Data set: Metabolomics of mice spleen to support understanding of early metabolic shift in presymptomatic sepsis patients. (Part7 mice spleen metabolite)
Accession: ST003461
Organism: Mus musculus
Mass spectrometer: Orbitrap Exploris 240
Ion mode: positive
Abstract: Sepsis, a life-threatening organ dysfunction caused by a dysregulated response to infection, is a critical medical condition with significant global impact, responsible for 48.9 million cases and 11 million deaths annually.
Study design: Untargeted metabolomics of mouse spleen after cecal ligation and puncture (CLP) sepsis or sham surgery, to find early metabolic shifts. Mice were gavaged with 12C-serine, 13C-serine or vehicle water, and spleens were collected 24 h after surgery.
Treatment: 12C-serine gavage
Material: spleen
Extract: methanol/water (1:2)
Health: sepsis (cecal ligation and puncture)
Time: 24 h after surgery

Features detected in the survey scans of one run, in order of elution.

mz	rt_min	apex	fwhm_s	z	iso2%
501.267	5.35	2.2e5	3	-	-
446.016	5.35	2.1e5	3	-	-
429.745	5.35	1.9e5	3	-	-
436.256	5.35	1.8e5	3	-	-
388.985	5.35	1.7e5	3	-	-
267.643	5.37	1.7e6	3	2	-
534.279	5.37	8.8e5	3	-	-
279.134	5.37	7.0e5	3	-	-
316.127	5.37	5.3e5	3	-	-
294.689	5.37	4.4e5	3	-	-
594.685	5.37	3.8e5	3	3	-
377.714	5.37	3.8e5	3	-	-
572.324	5.37	3.5e5	3	3	-
429.495	5.37	2.0e5	3	-	-
162.076	5.37	1.9e5	3	-	-
499.239	5.38	7.1e5	3	1	-
565.761	5.38	6.2e5	3	2	-
266.092	5.38	5.1e5	3	-	-
531.176	5.38	4.5e5	3	-	-
584.801	5.38	4.4e5	3	-	-
276.181	5.38	3.9e5	3	-	-
291.119	5.38	3.3e5	3	-	-
275.125	5.38	3.3e5	3	-	-
290.171	5.38	3.1e5	3	-	-
692.215	5.38	2.3e5	2	-	-
90.055	5.38	2.2e5	3	-	-
567.153	5.38	2.1e5	3	-	-
451.787	5.38	1.9e5	2	-	-
373.220	5.38	1.7e5	3	-	-
303.145	5.39	1.4e6	3	1	-
331.234	5.39	1.1e6	3	-	-
442.277	5.39	3.2e5	4	-	-
250.144	5.39	2.8e5	7	-	-
402.271	5.39	2.4e5	3	-	-
271.182	5.39	2.1e5	4	-	-
733.829	5.39	1.7e5	3	-	-
366.214	5.40	3.8e5	3	-	-
517.262	5.40	3.4e5	3	-	-
524.767	5.40	3.0e5	3	2	-
459.256	5.40	2.5e5	3	-	-
734.029	5.40	2.4e5	3	-	-
424.211	5.40	2.2e5	3	-	-
276.108	5.40	1.8e5	10	-	-
411.224	5.41	8.5e5	3	2	-
359.265	5.41	6.8e5	3	-	-
490.786	5.41	5.5e5	3	2	-
455.262	5.41	2.8e5	3	2	-
683.875	5.41	2.3e5	4	2	-
373.232	5.41	1.7e5	3	-	-
278.117	5.42	6.4e5	3	-	-
485.359	5.42	4.3e5	3	-	-
336.711	5.42	2.5e5	3	-	-
407.229	5.42	1.7e5	5	-	-
282.142	5.43	9.0e5	3	-	-
706.623	5.43	4.4e5	3	-	-
345.250	5.43	3.9e5	3	-	-
706.824	5.43	3.6e5	3	-	-
343.198	5.43	2.9e5	3	-	-
706.223	5.43	2.5e5	3	-	-
144.065	5.43	2.4e5	3	-	-
161.092	5.43	2.3e5	3	-	-
431.712	5.43	2.1e5	3	-	-
820.231	5.44	6.1e5	3	2	-
349.659	5.44	5.2e5	3	-	-
706.423	5.44	5.0e5	3	-	-
656.588	5.44	4.9e5	3	-	-
656.387	5.44	4.9e5	3	-	-
819.980	5.44	4.8e5	3	2	-
546.987	5.44	4.3e5	3	3	-
583.284	5.44	3.8e5	3	-	-
656.787	5.44	3.3e5	3	-	-
298.115	5.44	3.3e5	3	-	-
225.087	5.44	3.2e5	3	-	-
656.186	5.44	2.8e5	3	-	-
732.227	5.44	2.4e5	3	-	-
337.080	5.44	2.4e5	3	-	-
732.027	5.44	2.0e5	3	-	-
88.112	5.44	2.0e5	3	-	-
393.250	5.44	1.9e5	3	-	-
848.733	5.44	1.9e5	2	2	-
696.414	5.44	1.9e5	3	-	-
338.171	5.46	8.3e5	3	-	-
391.201	5.46	7.2e5	3	-	-
495.286	5.46	5.9e5	3	2	-
274.091	5.46	5.5e5	3	-	-
467.259	5.46	4.5e5	3	-	-
253.107	5.46	4.2e5	3	-	-
241.118	5.46	4.0e5	3	-	-
727.833	5.46	2.3e5	3	-	-
488.733	5.46	2.1e5	3	2	-
296.116	5.46	2.1e5	3	-	-
728.032	5.46	2.0e5	3	-	-
318.202	5.46	1.9e5	5	-	-
656.989	5.46	1.9e5	3	-	-
247.129	5.47	1.1e6	3	-	-
465.292	5.47	9.7e5	3	2	-
288.203	5.47	5.2e5	3	-	-
360.701	5.47	5.0e5	3	-	-
512.651	5.47	3.1e5	3	-	-
606.695	5.47	2.0e5	3	3	-
